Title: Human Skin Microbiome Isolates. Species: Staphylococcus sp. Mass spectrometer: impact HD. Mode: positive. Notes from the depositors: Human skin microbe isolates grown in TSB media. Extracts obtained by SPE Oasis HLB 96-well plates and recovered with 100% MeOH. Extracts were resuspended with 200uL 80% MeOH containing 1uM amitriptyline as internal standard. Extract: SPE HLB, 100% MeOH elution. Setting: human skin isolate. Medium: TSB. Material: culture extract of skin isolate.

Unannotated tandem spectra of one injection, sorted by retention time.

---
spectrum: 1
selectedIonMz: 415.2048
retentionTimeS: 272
mz: [119.057,135.054,107.056,120.061,91.023,117.041]
intensity: [100,16,11,10,5,2]

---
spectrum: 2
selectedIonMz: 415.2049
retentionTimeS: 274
mz: [119.058,135.055,107.056,120.061,91.023,117.042,136.056,133.039,103.025]
intensity: [100,13,12,11,6,2,2,2,2]

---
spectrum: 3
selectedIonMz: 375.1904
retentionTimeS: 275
mz: [358.187,375.190,343.163,359.190,344.166,211.060,319.125,179.031,302.121,360.187,195.063,154.992,345.163,287.097]
intensity: [100,91,73,28,20,20,11,11,8,7,5,5,5,4]

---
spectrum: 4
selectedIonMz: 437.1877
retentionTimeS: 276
mz: [397.173,398.177,415.184,437.186,375.191,399.173,416.186,421.182,358.186,421.681,376.194,412.176,435.268,110.043]
intensity: [100,23,22,17,8,5,4,4,4,3,3,2,2,2]

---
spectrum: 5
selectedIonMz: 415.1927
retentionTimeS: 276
mz: [119.058,375.189,120.059,110.042,70.031,107.056,129.077,91.022,413.222,169.076,358.192,130.975,231.106,133.038]
intensity: [100,25,20,19,16,12,11,10,8,8,8,7,7,7]

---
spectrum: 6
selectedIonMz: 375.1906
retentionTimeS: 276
mz: [358.187,375.190,343.163,359.190,344.166,211.060,319.125,179.031,302.121,360.187,195.064,154.992,345.164,287.097]
intensity: [100,90,77,29,22,20,11,11,8,7,6,6,5,4]

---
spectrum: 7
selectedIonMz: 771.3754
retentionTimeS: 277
mz: [397.173,398.176,415.185,399.175,416.187,375.187,417.185]
intensity: [100,26,23,7,6,4,2]

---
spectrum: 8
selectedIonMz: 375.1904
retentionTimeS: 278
mz: [358.187,375.190,343.163,359.190,344.166,211.060,319.124,179.031,302.122,360.188,195.064,154.993,287.097,345.164]
intensity: [100,86,78,28,21,20,12,11,7,7,5,5,4,4]

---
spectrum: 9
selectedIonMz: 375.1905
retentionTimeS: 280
mz: [358.186,375.190,343.163,359.190,344.165,211.060,319.124,179.032,302.121,130.975,195.063,360.184,148.989,120.053]
intensity: [100,93,86,29,24,18,11,9,7,6,6,6,5,5]

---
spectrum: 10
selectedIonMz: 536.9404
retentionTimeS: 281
mz: [255.217,263.124,129.076,169.112,226.137,256.220,136.049,70.030,264.127,120.054,461.185,535.325,245.109,197.109]
intensity: [100,98,32,28,26,23,22,21,19,17,17,16,15,15]

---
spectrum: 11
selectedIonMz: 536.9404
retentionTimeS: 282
mz: [263.124,255.217,226.138,129.076,120.053,70.030,84.047,110.043,326.161,240.114,217.115,461.181,256.221,136.050]
intensity: [100,77,43,42,39,29,25,23,20,19,19,19,18,18]

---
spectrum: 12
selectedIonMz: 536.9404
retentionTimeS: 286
mz: [461.182,263.124,479.191,129.075,226.138,169.110,70.030,197.110,120.054,462.183,116.042,264.128,136.050,84.047]
intensity: [100,87,47,38,30,29,28,26,26,25,22,22,22,21]
